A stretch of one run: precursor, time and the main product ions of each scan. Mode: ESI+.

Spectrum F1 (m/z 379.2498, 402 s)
<pre>
(60.044 8)
(60.080 6)
(62.929 14)
(64.926 4)
(67.054 14)
(69.069 13)
(70.065 6)
(71.049 10)
(71.085 19)
(73.028 8)
(73.064 6)
(77.038 11)
(79.054 7)
(81.069 12)
(83.084 10)
(85.100 9)
(87.043 11)
(88.075 5)
(89.059 100)
(91.054 7)
(93.069 8)
(95.085 14)
(105.068 5)
(107.085 7)
(109.100 9)
(121.099 5)
(133.085 16)
(283.261 8)
</pre>

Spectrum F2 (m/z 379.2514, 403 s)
<pre>
(60.044 8)
(60.081 6)
(62.928 15)
(64.926 6)
(67.054 13)
(69.069 13)
(70.065 9)
(71.048 8)
(71.085 25)
(73.028 11)
(73.064 5)
(77.038 8)
(79.054 7)
(81.069 15)
(83.085 10)
(85.100 10)
(87.044 13)
(89.059 100)
(90.063 5)
(91.053 9)
(93.069 7)
(95.084 16)
(97.101 5)
(105.068 5)
(107.085 6)
(109.100 11)
(133.086 17)
(283.262 10)
</pre>

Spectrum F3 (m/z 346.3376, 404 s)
<pre>
(60.044 9)
(62.929 17)
(67.054 16)
(69.069 16)
(70.065 9)
(71.049 10)
(71.085 26)
(73.028 12)
(77.038 11)
(79.054 8)
(81.069 19)
(83.085 12)
(85.100 13)
(87.044 10)
(89.059 100)
(91.053 10)
(93.069 8)
(95.085 17)
(97.064 6)
(97.101 7)
(105.068 6)
(107.084 7)
(109.100 12)
(121.100 6)
(123.079 6)
(133.085 20)
(184.073 6)
(283.261 10)
</pre>

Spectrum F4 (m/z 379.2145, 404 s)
<pre>
(60.074 7)
(62.922 15)
(64.920 7)
(67.047 17)
(69.063 17)
(70.058 8)
(71.041 11)
(71.078 21)
(73.020 9)
(77.030 12)
(79.045 8)
(81.061 15)
(83.077 12)
(85.092 9)
(87.035 17)
(88.066 6)
(89.050 100)
(91.044 10)
(93.060 9)
(95.075 16)
(97.090 8)
(105.059 6)
(107.074 7)
(109.089 11)
(123.067 6)
(133.072 16)
(184.054 6)
(283.234 13)
</pre>

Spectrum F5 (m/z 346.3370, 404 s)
<pre>
(60.044 7)
(62.928 14)
(64.927 9)
(65.037 5)
(67.054 18)
(69.070 20)
(70.065 9)
(71.049 11)
(71.085 24)
(73.028 10)
(77.038 12)
(79.054 9)
(81.069 19)
(83.085 13)
(85.101 15)
(87.043 12)
(89.059 100)
(91.054 10)
(93.069 8)
(95.084 17)
(97.065 5)
(97.100 6)
(107.084 6)
(109.100 11)
(121.100 7)
(133.086 14)
(184.072 6)
(283.261 13)
</pre>

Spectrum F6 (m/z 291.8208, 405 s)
<pre>
(60.044 8)
(62.929 14)
(64.926 8)
(67.054 16)
(69.069 18)
(70.065 9)
(71.049 9)
(71.085 20)
(73.028 8)
(73.064 5)
(77.038 8)
(79.054 9)
(81.069 15)
(83.085 9)
(85.100 10)
(87.043 11)
(89.059 100)
(91.054 9)
(93.069 7)
(95.085 15)
(97.065 5)
(97.101 6)
(107.085 7)
(109.100 11)
(119.085 5)
(123.080 5)
(133.086 12)
(283.262 11)
</pre>

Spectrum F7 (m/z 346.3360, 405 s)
<pre>
(60.044 6)
(60.080 7)
(62.929 16)
(64.927 7)
(65.038 6)
(67.054 19)
(69.069 20)
(70.064 10)
(71.049 12)
(71.085 23)
(73.028 10)
(77.038 11)
(79.054 9)
(81.069 16)
(83.085 13)
(85.100 11)
(87.044 12)
(89.059 100)
(91.053 10)
(93.069 8)
(95.085 20)
(97.063 6)
(97.100 7)
(107.084 8)
(109.100 9)
(121.100 6)
(133.085 13)
(283.261 11)
</pre>

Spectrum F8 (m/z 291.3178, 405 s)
<pre>
(60.044 9)
(60.080 7)
(62.928 19)
(64.926 7)
(67.054 15)
(69.069 17)
(70.065 13)
(71.049 12)
(71.085 32)
(73.028 11)
(77.038 10)
(79.054 10)
(81.069 17)
(83.085 13)
(85.101 12)
(87.043 12)
(89.059 100)
(91.053 13)
(93.069 8)
(95.085 20)
(97.065 6)
(97.100 8)
(105.069 7)
(107.084 9)
(109.100 12)
(123.080 8)
(133.085 15)
(283.262 12)
</pre>

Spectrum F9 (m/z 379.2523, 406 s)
<pre>
(60.044 8)
(62.928 21)
(64.926 9)
(67.054 24)
(69.069 22)
(70.065 13)
(71.048 12)
(71.085 29)
(73.028 10)
(77.038 12)
(79.054 10)
(81.070 19)
(83.085 12)
(85.100 9)
(87.043 12)
(88.075 7)
(89.059 100)
(91.053 13)
(93.069 8)
(95.085 18)
(97.065 6)
(97.101 8)
(101.059 7)
(107.085 7)
(109.100 10)
(121.099 7)
(133.085 17)
(283.261 15)
</pre>

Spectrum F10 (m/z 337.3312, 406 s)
<pre>
(60.044 9)
(60.080 7)
(62.929 21)
(64.926 9)
(67.054 18)
(69.069 21)
(70.065 11)
(71.049 12)
(71.085 30)
(73.028 13)
(77.038 11)
(79.053 10)
(81.069 20)
(83.085 14)
(85.100 13)
(87.043 13)
(88.075 7)
(89.059 100)
(91.053 10)
(93.069 11)
(95.084 18)
(97.101 9)
(107.084 6)
(109.100 12)
(123.080 7)
(133.086 13)
(184.072 6)
(283.262 16)
</pre>

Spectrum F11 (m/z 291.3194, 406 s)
<pre>
(60.045 10)
(60.080 11)
(62.928 21)
(64.927 11)
(67.054 23)
(69.070 20)
(70.065 11)
(71.048 13)
(71.085 35)
(73.028 14)
(73.064 7)
(77.037 17)
(79.053 12)
(81.070 17)
(83.085 15)
(85.101 15)
(87.043 17)
(89.059 100)
(91.053 13)
(93.069 11)
(95.085 21)
(97.065 7)
(107.085 8)
(109.101 11)
(119.084 8)
(121.100 8)
(133.086 15)
(283.262 15)
</pre>

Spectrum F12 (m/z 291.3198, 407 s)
<pre>
(60.044 8)
(62.929 26)
(64.927 11)
(67.053 24)
(69.069 23)
(70.065 13)
(71.049 11)
(71.085 32)
(73.028 13)
(77.038 13)
(79.053 11)
(81.069 16)
(83.085 15)
(85.100 13)
(87.043 14)
(88.075 7)
(89.059 100)
(91.054 15)
(93.069 11)
(95.085 19)
(97.064 8)
(97.101 9)
(105.069 8)
(109.100 17)
(123.079 7)
(133.085 18)
(184.072 7)
(283.262 20)
</pre>

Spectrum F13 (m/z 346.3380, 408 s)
<pre>
(60.044 13)
(62.928 30)
(64.926 11)
(67.053 24)
(69.069 26)
(70.064 16)
(71.048 14)
(71.085 38)
(73.028 12)
(77.038 17)
(79.053 12)
(81.069 24)
(83.085 17)
(85.100 13)
(87.043 13)
(88.075 9)
(89.059 100)
(91.054 15)
(93.069 13)
(95.085 24)
(97.101 11)
(105.069 9)
(107.085 9)
(109.100 17)
(121.100 9)
(123.080 10)
(133.086 20)
(283.261 21)
</pre>

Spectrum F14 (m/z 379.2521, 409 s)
<pre>
(60.044 10)
(60.081 10)
(62.928 27)
(64.927 12)
(67.054 26)
(69.069 23)
(70.064 16)
(71.049 14)
(71.085 36)
(73.028 11)
(77.038 15)
(79.054 13)
(81.069 26)
(83.085 16)
(85.101 20)
(87.043 15)
(88.075 8)
(89.059 100)
(91.054 15)
(93.069 11)
(95.085 29)
(97.065 9)
(97.100 9)
(107.085 10)
(109.100 17)
(121.100 9)
(133.087 18)
(283.262 17)
</pre>

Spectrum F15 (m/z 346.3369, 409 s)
<pre>
(60.044 9)
(60.080 13)
(62.928 28)
(64.927 14)
(67.053 25)
(69.069 31)
(70.065 17)
(71.049 13)
(71.085 35)
(73.028 15)
(73.065 11)
(77.038 15)
(79.054 13)
(81.069 22)
(83.085 21)
(85.100 17)
(87.044 17)
(88.075 8)
(89.059 100)
(91.053 14)
(93.069 11)
(95.085 24)
(97.065 10)
(97.101 13)
(109.101 14)
(133.086 18)
(283.263 20)
(297.183 9)
</pre>

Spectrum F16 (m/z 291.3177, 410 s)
<pre>
(60.045 10)
(60.081 9)
(62.928 32)
(64.927 15)
(67.054 26)
(69.069 34)
(70.065 17)
(71.049 18)
(71.085 51)
(73.028 19)
(77.038 18)
(79.053 14)
(81.069 25)
(83.085 19)
(85.101 16)
(87.044 19)
(88.075 11)
(89.059 100)
(91.054 16)
(93.069 13)
(95.085 34)
(97.101 10)
(107.085 9)
(109.100 21)
(121.100 9)
(123.080 11)
(133.085 19)
(283.262 25)
</pre>

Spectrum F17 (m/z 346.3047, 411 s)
<pre>
(60.038 12)
(60.074 9)
(62.922 28)
(64.920 14)
(67.047 24)
(69.062 26)
(70.058 13)
(71.042 13)
(71.078 41)
(73.021 19)
(73.057 8)
(77.030 13)
(79.046 14)
(81.061 23)
(83.076 20)
(85.092 17)
(87.035 16)
(89.051 100)
(91.044 12)
(93.060 13)
(95.076 23)
(97.091 10)
(105.059 10)
(107.073 10)
(109.090 15)
(121.088 11)
(133.072 18)
(283.234 24)
</pre>

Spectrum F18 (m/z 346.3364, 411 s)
<pre>
(60.044 13)
(60.080 12)
(62.928 26)
(64.926 11)
(67.054 31)
(69.069 32)
(70.066 13)
(71.049 20)
(71.085 42)
(73.028 19)
(77.038 17)
(79.054 15)
(81.069 31)
(83.085 19)
(85.100 20)
(87.044 18)
(88.076 9)
(89.059 100)
(91.053 16)
(93.069 13)
(95.084 30)
(97.100 12)
(101.059 10)
(107.085 9)
(109.101 17)
(123.116 10)
(133.086 20)
(283.263 21)
</pre>

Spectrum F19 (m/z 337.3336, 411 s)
<pre>
(60.045 14)
(60.080 9)
(62.928 31)
(64.926 15)
(65.038 9)
(67.054 27)
(69.069 28)
(70.065 19)
(71.048 14)
(71.085 38)
(73.028 15)
(77.038 15)
(79.053 15)
(81.070 26)
(83.085 16)
(85.101 18)
(87.043 17)
(88.075 9)
(89.059 100)
(91.054 15)
(93.069 14)
(95.085 28)
(97.101 11)
(107.084 13)
(109.101 12)
(121.100 10)
(133.087 16)
(283.262 25)
</pre>

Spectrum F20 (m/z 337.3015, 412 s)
<pre>
(60.039 10)
(60.075 10)
(62.923 26)
(64.921 16)
(67.048 20)
(69.063 24)
(70.059 14)
(71.043 13)
(71.079 42)
(73.022 18)
(77.031 19)
(79.047 11)
(81.062 19)
(83.078 18)
(85.093 15)
(87.036 16)
(89.051 100)
(91.046 17)
(93.061 13)
(95.077 25)
(97.092 9)
(107.075 10)
(109.091 14)
(121.090 9)
(123.069 8)
(133.074 15)
(184.056 8)
(283.238 21)
</pre>

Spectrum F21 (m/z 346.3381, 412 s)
<pre>
(60.044 9)
(60.081 10)
(62.928 35)
(64.926 17)
(67.054 30)
(69.070 26)
(70.064 21)
(71.048 22)
(71.085 40)
(73.028 18)
(77.038 25)
(79.053 16)
(81.069 29)
(83.085 25)
(85.101 22)
(87.044 15)
(88.075 11)
(89.059 100)
(91.054 15)
(93.069 15)
(95.085 29)
(97.100 11)
(105.069 11)
(109.100 18)
(121.099 12)
(133.084 19)
(133.096 10)
(283.262 24)
</pre>

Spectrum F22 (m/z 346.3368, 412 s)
<pre>
(60.044 11)
(60.081 9)
(62.929 36)
(64.926 12)
(67.054 33)
(69.069 25)
(70.065 17)
(71.049 17)
(71.085 38)
(73.028 17)
(77.038 23)
(79.053 15)
(81.069 34)
(83.085 19)
(85.100 17)
(87.043 20)
(88.075 9)
(89.059 100)
(91.053 20)
(93.069 13)
(95.085 34)
(97.100 14)
(107.085 14)
(109.100 20)
(121.099 11)
(133.085 20)
(184.072 8)
(283.261 26)
</pre>

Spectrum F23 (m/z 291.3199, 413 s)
<pre>
(60.044 11)
(62.928 30)
(64.927 11)
(65.038 10)
(67.054 25)
(69.069 30)
(70.065 19)
(71.049 15)
(71.085 42)
(73.028 13)
(77.038 18)
(79.054 15)
(81.069 26)
(83.085 20)
(85.101 18)
(87.044 19)
(88.076 11)
(89.059 100)
(91.054 17)
(93.070 11)
(95.085 24)
(97.101 14)
(105.070 11)
(107.085 15)
(109.101 19)
(121.100 11)
(133.085 18)
(283.262 24)
</pre>

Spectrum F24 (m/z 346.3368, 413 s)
<pre>
(60.044 12)
(62.928 33)
(64.927 13)
(67.054 24)
(69.069 25)
(70.066 18)
(71.049 16)
(71.085 36)
(73.028 14)
(77.038 24)
(79.053 12)
(81.069 22)
(83.085 15)
(85.100 19)
(87.043 19)
(88.075 12)
(89.059 100)
(91.054 13)
(93.069 12)
(95.085 25)
(97.064 8)
(97.101 10)
(107.084 9)
(109.100 14)
(121.100 10)
(133.085 15)
(184.072 9)
(283.262 24)
</pre>

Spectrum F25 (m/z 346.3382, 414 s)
<pre>
(60.044 10)
(60.080 12)
(62.929 29)
(64.926 11)
(65.038 9)
(67.053 26)
(69.069 29)
(70.065 17)
(71.048 14)
(71.085 39)
(73.028 15)
(77.038 13)
(79.053 16)
(81.069 24)
(83.085 18)
(85.101 13)
(87.044 14)
(89.059 100)
(91.054 20)
(93.069 12)
(95.085 26)
(97.101 12)
(107.085 13)
(109.100 20)
(123.080 10)
(133.085 16)
(184.073 10)
(283.262 26)
</pre>

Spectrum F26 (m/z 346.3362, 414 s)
<pre>
(60.044 13)
(60.080 9)
(62.928 29)
(64.926 15)
(67.054 31)
(69.069 31)
(70.065 22)
(71.049 14)
(71.085 45)
(73.028 15)
(73.064 10)
(77.038 20)
(79.053 12)
(81.069 25)
(83.085 17)
(85.100 17)
(87.043 16)
(88.075 10)
(89.059 100)
(91.053 16)
(93.069 14)
(95.084 25)
(97.100 11)
(109.101 18)
(123.080 11)
(133.086 24)
(184.073 10)
(283.262 24)
</pre>

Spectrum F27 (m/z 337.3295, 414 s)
<pre>
(60.044 12)
(60.081 13)
(62.928 37)
(64.927 17)
(67.054 33)
(69.069 31)
(70.065 18)
(71.048 15)
(71.085 44)
(73.028 21)
(77.038 18)
(79.053 12)
(81.069 28)
(83.085 20)
(85.101 18)
(87.044 20)
(89.059 100)
(91.054 24)
(93.069 16)
(95.084 29)
(97.100 11)
(105.068 11)
(107.084 13)
(109.100 21)
(121.100 13)
(123.080 9)
(133.086 19)
(283.262 26)
</pre>

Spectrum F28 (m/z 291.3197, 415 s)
<pre>
(60.044 15)
(60.080 13)
(62.928 34)
(64.926 20)
(67.054 36)
(69.069 37)
(70.064 24)
(71.049 22)
(71.085 52)
(73.028 20)
(77.038 20)
(79.053 12)
(81.069 28)
(83.085 21)
(85.100 23)
(87.044 21)
(88.075 12)
(89.059 100)
(91.054 21)
(93.069 13)
(95.085 34)
(97.101 15)
(105.068 12)
(109.100 19)
(121.100 14)
(123.079 11)
(133.085 20)
(283.262 27)
</pre>

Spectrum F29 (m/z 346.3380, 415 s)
<pre>
(60.044 19)
(62.928 37)
(64.926 14)
(67.054 33)
(69.069 35)
(70.065 20)
(71.048 20)
(71.085 39)
(73.028 15)
(77.038 18)
(79.054 17)
(81.069 27)
(83.085 19)
(85.101 20)
(87.044 16)
(88.075 11)
(89.059 100)
(91.054 18)
(93.069 14)
(95.084 26)
(97.100 13)
(107.084 9)
(109.100 19)
(121.100 11)
(123.079 10)
(133.086 18)
(184.072 9)
(283.262 31)
</pre>

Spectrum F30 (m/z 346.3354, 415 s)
<pre>
(60.044 19)
(60.080 10)
(62.928 29)
(64.926 14)
(67.054 29)
(69.069 31)
(70.064 15)
(71.048 16)
(71.085 36)
(73.028 17)
(77.038 19)
(79.053 13)
(81.069 26)
(83.085 21)
(85.101 15)
(87.043 20)
(88.075 10)
(89.059 100)
(91.053 17)
(93.069 13)
(95.085 28)
(97.100 9)
(107.084 11)
(109.100 20)
(121.101 11)
(123.080 9)
(133.085 18)
(283.262 25)
</pre>

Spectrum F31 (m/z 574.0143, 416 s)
<pre>
(60.044 38)
(60.080 17)
(62.929 36)
(64.927 16)
(67.054 38)
(69.069 40)
(70.065 21)
(71.049 19)
(71.085 54)
(73.028 14)
(77.038 21)
(79.053 13)
(81.069 41)
(83.085 24)
(85.101 18)
(87.044 22)
(88.076 12)
(89.059 100)
(91.053 21)
(93.069 14)
(95.085 30)
(97.100 14)
(107.084 11)
(109.100 20)
(121.101 14)
(123.079 10)
(133.085 21)
(283.262 32)
</pre>

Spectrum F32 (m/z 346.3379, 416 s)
<pre>
(60.044 37)
(60.080 10)
(62.928 36)
(64.926 13)
(67.054 28)
(69.069 31)
(70.065 21)
(71.049 18)
(71.085 42)
(73.028 19)
(73.064 12)
(77.038 12)
(79.053 13)
(81.069 26)
(83.085 20)
(85.100 17)
(87.043 14)
(89.059 100)
(91.053 25)
(93.069 13)
(95.085 32)
(97.100 16)
(107.085 10)
(109.100 21)
(121.100 9)
(123.080 10)
(133.085 21)
(283.262 31)
</pre>

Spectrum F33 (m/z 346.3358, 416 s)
<pre>
(60.044 54)
(60.080 12)
(62.929 36)
(64.926 13)
(67.053 31)
(69.069 31)
(70.065 19)
(71.049 14)
(71.085 49)
(73.028 15)
(73.046 9)
(77.038 15)
(79.054 15)
(81.069 26)
(83.085 28)
(85.101 19)
(87.044 20)
(89.059 100)
(91.054 16)
(93.069 16)
(95.085 29)
(97.099 12)
(101.059 11)
(107.084 12)
(109.100 21)
(121.099 13)
(133.086 20)
(283.261 24)
</pre>

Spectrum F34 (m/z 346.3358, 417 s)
<pre>
(60.044 66)
(62.928 33)
(64.927 16)
(67.054 28)
(69.069 32)
(70.065 19)
(71.049 17)
(71.085 43)
(73.028 16)
(77.038 22)
(79.054 17)
(81.069 24)
(83.085 20)
(85.101 17)
(87.044 21)
(88.075 11)
(89.059 100)
(91.054 20)
(93.069 14)
(95.085 30)
(97.100 11)
(101.060 10)
(107.085 10)
(109.100 19)
(121.100 11)
(123.080 10)
(133.086 20)
(283.262 24)
</pre>

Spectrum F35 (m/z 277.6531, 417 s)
<pre>
(60.044 78)
(60.080 13)
(62.928 43)
(64.926 17)
(65.038 13)
(67.054 39)
(69.069 37)
(70.065 26)
(71.049 27)
(71.085 38)
(73.028 20)
(73.046 12)
(77.038 23)
(79.053 23)
(81.069 34)
(83.084 27)
(85.100 21)
(87.044 27)
(89.059 100)
(91.054 22)
(93.069 18)
(95.085 40)
(97.100 14)
(105.068 13)
(107.085 13)
(109.101 23)
(123.080 12)
(133.085 24)
</pre>

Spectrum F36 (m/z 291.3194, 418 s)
<pre>
(60.044 64)
(60.081 16)
(62.929 37)
(64.927 20)
(67.053 37)
(69.069 35)
(70.065 23)
(71.049 23)
(71.085 43)
(73.028 14)
(77.038 20)
(79.054 22)
(81.069 25)
(83.085 26)
(85.101 18)
(87.043 21)
(88.075 13)
(89.059 100)
(91.054 22)
(93.069 22)
(95.085 26)
(97.101 13)
(107.084 12)
(109.100 23)
(121.100 14)
(133.086 21)
(197.080 13)
(283.262 26)
</pre>

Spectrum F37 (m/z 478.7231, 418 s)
<pre>
(60.044 59)
(60.080 13)
(62.928 44)
(64.927 18)
(65.038 13)
(67.054 40)
(69.069 36)
(70.065 21)
(71.049 24)
(71.085 43)
(73.028 16)
(77.038 24)
(79.053 17)
(81.069 38)
(83.084 26)
(85.101 22)
(87.044 21)
(89.059 100)
(91.054 21)
(93.070 14)
(95.085 32)
(97.100 13)
(107.084 12)
(109.100 20)
(133.086 19)
(184.072 11)
(197.080 17)
(283.262 33)
</pre>

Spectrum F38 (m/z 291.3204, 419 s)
<pre>
(60.044 45)
(60.081 14)
(62.928 42)
(64.927 19)
(67.054 33)
(69.069 39)
(70.064 17)
(71.049 29)
(71.085 43)
(73.028 19)
(77.038 21)
(79.054 20)
(81.070 34)
(83.085 19)
(85.100 22)
(87.043 19)
(89.059 100)
(91.054 20)
(93.069 18)
(95.085 38)
(97.101 15)
(107.084 12)
(109.100 20)
(121.100 14)
(123.079 13)
(133.085 13)
(197.079 16)
(283.262 34)
</pre>

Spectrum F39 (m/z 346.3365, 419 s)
<pre>
(60.044 39)
(60.080 11)
(62.928 43)
(64.927 22)
(67.054 37)
(69.069 36)
(70.065 23)
(71.048 22)
(71.085 39)
(73.027 16)
(77.038 25)
(79.054 14)
(81.069 29)
(83.085 26)
(85.100 18)
(87.043 17)
(89.059 100)
(91.053 23)
(93.068 15)
(95.085 37)
(97.101 15)
(105.069 11)
(107.084 12)
(109.101 20)
(121.098 15)
(133.085 22)
(197.079 17)
(283.262 27)
</pre>

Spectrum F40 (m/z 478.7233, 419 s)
<pre>
(60.044 27)
(60.081 11)
(62.928 37)
(64.927 15)
(67.054 38)
(69.069 30)
(70.065 20)
(71.049 25)
(71.085 45)
(73.028 19)
(77.038 25)
(79.054 16)
(81.069 33)
(83.085 26)
(85.101 16)
(87.043 23)
(88.075 12)
(89.059 100)
(91.053 22)
(93.069 17)
(95.084 30)
(97.100 16)
(107.084 11)
(109.100 22)
(121.099 12)
(133.085 19)
(197.080 18)
(283.262 31)
</pre>

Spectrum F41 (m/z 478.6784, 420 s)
<pre>
(60.038 30)
(60.075 12)
(62.923 41)
(64.920 15)
(67.047 29)
(69.062 29)
(70.058 22)
(71.042 27)
(71.078 42)
(73.021 18)
(77.031 25)
(79.046 18)
(81.062 34)
(83.077 18)
(85.092 17)
(87.036 20)
(89.050 100)
(91.045 25)
(93.061 15)
(95.076 37)
(97.055 12)
(97.091 15)
(107.073 12)
(109.089 25)
(123.067 13)
(133.072 16)
(197.061 19)
(283.235 28)
</pre>

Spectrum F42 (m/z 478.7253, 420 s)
<pre>
(60.044 24)
(60.080 15)
(62.929 46)
(64.927 20)
(67.053 40)
(69.069 39)
(70.064 28)
(71.048 28)
(71.085 41)
(73.028 20)
(77.038 21)
(79.053 16)
(81.070 35)
(83.085 21)
(85.101 22)
(87.043 23)
(88.075 13)
(89.059 100)
(91.053 24)
(93.069 14)
(95.084 31)
(97.101 16)
(105.069 12)
(109.100 23)
(121.100 11)
(133.085 23)
(197.079 17)
(283.262 34)
</pre>

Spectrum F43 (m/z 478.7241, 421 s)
<pre>
(60.044 21)
(60.080 14)
(62.928 40)
(64.926 18)
(67.054 37)
(69.069 38)
(70.065 23)
(71.049 27)
(71.085 41)
(73.028 21)
(77.038 29)
(79.053 19)
(81.069 33)
(83.085 20)
(85.100 18)
(87.044 20)
(89.059 100)
(91.053 19)
(93.068 13)
(95.085 36)
(97.100 10)
(107.085 16)
(109.100 17)
(133.086 24)
(184.072 12)
(197.079 23)
(283.262 33)
(311.294 10)
</pre>

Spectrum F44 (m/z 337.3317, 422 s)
<pre>
(60.044 20)
(60.081 14)
(62.928 40)
(64.926 20)
(67.054 35)
(69.069 42)
(70.064 23)
(71.048 32)
(71.085 42)
(73.027 19)
(77.038 25)
(79.054 18)
(81.070 31)
(83.085 26)
(85.101 22)
(87.043 26)
(88.075 16)
(89.059 100)
(91.053 22)
(93.069 16)
(95.085 31)
(97.101 16)
(109.100 23)
(121.101 14)
(123.079 13)
(133.086 20)
(197.080 15)
(283.263 31)
</pre>

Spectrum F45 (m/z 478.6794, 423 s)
<pre>
(60.039 24)
(60.075 13)
(62.922 52)
(64.920 23)
(67.047 34)
(69.063 34)
(70.059 22)
(71.042 29)
(71.078 49)
(73.021 20)
(77.031 25)
(79.046 18)
(81.061 38)
(83.077 27)
(85.093 15)
(87.035 22)
(88.067 14)
(89.051 100)
(91.045 24)
(93.060 13)
(95.076 42)
(97.091 16)
(107.074 14)
(109.090 24)
(133.073 26)
(184.056 12)
(197.062 18)
(283.235 32)
</pre>

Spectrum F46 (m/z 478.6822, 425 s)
<pre>
(60.039 26)
(62.923 42)
(64.921 22)
(67.048 33)
(69.063 34)
(70.058 21)
(71.042 32)
(71.079 42)
(73.022 17)
(77.031 24)
(79.047 15)
(81.062 35)
(83.078 22)
(85.093 19)
(87.036 21)
(88.067 15)
(89.051 100)
(91.045 28)
(93.061 23)
(95.076 34)
(97.057 15)
(97.092 13)
(109.091 18)
(121.089 15)
(123.069 13)
(133.073 18)
(197.062 21)
(283.237 27)
</pre>

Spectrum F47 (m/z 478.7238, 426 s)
<pre>
(60.044 19)
(62.928 37)
(64.927 13)
(67.054 27)
(69.070 33)
(70.065 15)
(71.048 27)
(71.085 41)
(73.028 19)
(77.038 16)
(79.053 16)
(81.069 28)
(83.085 24)
(85.100 20)
(87.043 21)
(88.075 10)
(89.059 100)
(91.054 23)
(93.068 14)
(95.084 30)
(97.100 16)
(107.084 15)
(109.100 19)
(121.100 13)
(133.086 20)
(197.079 16)
(283.262 26)
(309.277 10)
</pre>

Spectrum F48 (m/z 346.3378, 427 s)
<pre>
(60.044 24)
(62.928 37)
(64.926 19)
(67.054 36)
(69.069 28)
(70.064 19)
(71.049 19)
(71.085 37)
(73.028 22)
(77.038 22)
(79.053 15)
(81.069 30)
(83.085 23)
(85.100 13)
(87.043 22)
(88.076 12)
(89.059 100)
(91.053 17)
(93.070 19)
(95.085 35)
(97.100 12)
(101.059 11)
(105.069 12)
(109.100 23)
(121.100 13)
(133.088 22)
(197.079 13)
(283.262 28)
</pre>

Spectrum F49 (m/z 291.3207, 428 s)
<pre>
(60.045 18)
(60.080 16)
(62.929 47)
(64.927 15)
(65.038 13)
(67.054 33)
(69.069 39)
(70.065 22)
(71.048 23)
(71.085 49)
(73.028 14)
(77.038 24)
(79.053 16)
(81.069 37)
(83.085 25)
(85.101 19)
(87.044 20)
(89.059 100)
(91.054 21)
(93.069 17)
(95.085 34)
(97.100 14)
(105.069 11)
(107.084 14)
(109.100 20)
(123.116 12)
(133.086 21)
(283.262 30)
</pre>

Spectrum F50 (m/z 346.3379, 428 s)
<pre>
(60.044 15)
(60.080 12)
(62.928 35)
(64.927 15)
(65.038 10)
(67.054 33)
(69.069 31)
(70.065 20)
(71.048 24)
(71.085 41)
(73.027 15)
(77.038 16)
(79.053 15)
(81.069 31)
(83.085 19)
(85.100 20)
(87.043 16)
(88.075 12)
(89.059 100)
(91.054 21)
(93.069 12)
(95.085 24)
(97.100 15)
(107.084 9)
(109.100 25)
(121.100 11)
(133.086 17)
(283.262 27)
</pre>

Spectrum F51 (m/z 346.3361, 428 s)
<pre>
(60.044 15)
(62.928 43)
(64.927 21)
(67.054 34)
(69.069 35)
(70.064 18)
(71.049 24)
(71.085 42)
(73.027 15)
(77.038 19)
(79.053 17)
(81.069 30)
(83.085 25)
(85.101 16)
(87.044 22)
(88.075 12)
(89.059 100)
(91.054 20)
(93.069 15)
(95.085 25)
(97.101 16)
(105.069 12)
(107.084 12)
(109.100 20)
(123.080 12)
(133.085 22)
(283.263 27)
(309.277 12)
</pre>

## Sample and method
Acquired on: 6540 Q-TOF LC/MS
Preparation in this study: Purified toxin standards analysed by reverse-phase LC-MS/MS on an Agilent 6540 Q-TOF.
Sample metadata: run type: standard; material: azaspiracid AZA-33
Title: MetaboLights MTBLS599 - GNPS Marine toxins spectral database for dereplication purpose
Keywords: GNPS Metabolomics MetaboLights
